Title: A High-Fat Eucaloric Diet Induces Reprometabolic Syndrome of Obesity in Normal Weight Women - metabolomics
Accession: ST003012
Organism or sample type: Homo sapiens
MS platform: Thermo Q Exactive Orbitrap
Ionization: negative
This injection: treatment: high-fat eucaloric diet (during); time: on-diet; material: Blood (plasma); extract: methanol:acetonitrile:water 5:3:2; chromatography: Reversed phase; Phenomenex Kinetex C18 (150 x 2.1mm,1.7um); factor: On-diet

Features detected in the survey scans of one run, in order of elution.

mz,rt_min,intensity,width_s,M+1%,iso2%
217.073,3.75,9.9e4,18,-,-
137.071,3.75,6.6e4,25,-,-
148.087,3.75,6.2e4,2,-,-
113.071,3.75,5.6e4,2,-,-
885.551,3.75,1.6e5,4,62,-
288.073,3.75,1.6e5,2,-,-
194.049,3.75,1.5e5,3,-,-
199.098,3.75,9.3e4,4,-,-
99.007,3.75,5.2e4,7,-,-
205.109,3.75,4.9e4,2,-,-
750.545,3.76,2.7e5,3,43,-
816.578,3.76,2.6e5,6,41,-
794.571,3.76,2.4e5,3,42,-
922.492,3.76,2.0e5,4,51,-
748.529,3.76,1.8e5,3,39,-
134.893,3.76,1.8e5,4,-,-
700.529,3.76,1.6e5,5,36,-
595.495,3.76,1.1e5,5,-,-
742.540,3.76,1.1e5,3,-,-
890.465,3.76,1.1e5,3,-,-
840.577,3.76,9.8e4,6,-,-
752.559,3.76,9.3e4,4,-,-
85.173,3.76,8.4e4,3,-,-
866.466,3.76,8.2e4,2,-,-
842.592,3.76,7.4e4,6,-,-
534.354,3.76,6.8e4,2,-,-
890.593,3.76,2.7e5,6,64,-
215.093,3.76,1.0e5,4,-,-
179.093,3.76,7.8e4,5,-,-
139.061,3.76,6.6e4,2,-,-
253.217,3.76,5.7e4,2,-,-
871.692,3.76,4.9e4,5,-,-
126.066,3.77,5.0e4,2,-,-
160.935,3.77,3.5e5,5,-,-
351.203,3.77,2.3e5,3,-,-
740.525,3.77,6.8e4,3,-,-
724.530,3.77,6.5e4,5,-,-
94.620,3.77,5.8e4,1,-,-
256.846,3.78,2.6e5,3,-,-
164.034,3.78,7.2e4,2,-,-
174.886,3.78,6.6e4,3,-,-
257.847,3.78,6.5e4,2,-,-
201.906,3.78,6.3e4,3,-,-
285.083,3.79,3.4e5,4,-,-
778.562,3.79,2.6e5,4,38,-
918.548,3.79,2.1e5,2,49,-
94.509,3.79,1.5e5,2,-,-
316.948,3.79,8.8e4,2,-,-
858.526,3.79,7.2e4,3,63,-
129.975,3.79,7.1e4,3,-,-
857.676,3.79,5.8e4,4,-,-
274.886,3.79,5.6e4,1,-,-
185.915,3.79,5.5e4,2,-,-
180.972,3.79,3.0e5,2,-,-
248.961,3.79,2.7e5,2,-,-
564.331,3.79,2.4e5,3,31,-
173.056,3.79,2.3e5,2,-,-
101.932,3.79,2.1e5,4,-,-
387.115,3.79,1.8e5,2,-,-
116.034,3.79,1.8e5,2,-,-
262.976,3.79,1.8e5,2,-,-
747.567,3.79,1.5e5,4,39,-
826.562,3.79,1.4e5,3,43,-
145.923,3.79,1.3e5,4,-,-
98.938,3.79,1.2e5,4,-,-
185.056,3.79,1.1e5,1,-,-
538.316,3.79,1.1e5,3,30,-
828.577,3.79,1.1e5,3,54,-
154.995,3.79,1.0e5,1,-,-
159.040,3.79,1.0e5,3,-,-
102.018,3.79,9.8e4,2,-,-
102.955,3.79,9.6e4,3,-,-
932.564,3.79,8.5e4,4,49,-
330.964,3.79,8.3e4,2,-,-
634.335,3.79,7.9e4,2,-,-
341.109,3.79,7.7e4,2,-,-
656.319,3.79,6.8e4,3,-,-
207.105,3.79,6.1e4,4,-,-
142.928,3.79,5.6e4,5,-,-
202.046,3.79,5.5e4,2,-,-
130.050,3.79,5.4e4,3,-,-
167.020,3.79,5.1e4,4,-,-
102.932,3.79,5.0e4,18,-,-
142.050,3.79,4.6e4,7,-,-
71.012,3.80,1.9e5,33,-,-
128.958,3.80,1.6e5,3,-,-
194.988,3.80,1.4e5,3,-,-
342.000,3.80,1.2e5,2,-,-
480.310,3.80,9.4e4,5,-,-
636.350,3.80,8.9e4,4,-,-
117.054,3.80,7.8e4,4,-,-
461.965,3.80,7.4e4,2,-,-
105.018,3.80,7.2e4,5,-,-
216.062,3.80,6.9e4,2,-,-
161.935,3.80,4.8e4,4,-,-
138.018,3.80,3.7e4,3,-,-
276.992,3.80,3.4e4,2,-,-
506.325,3.80,6.1e4,5,-,-
638.278,3.80,5.4e4,5,-,-
401.131,3.80,5.1e4,1,-,-
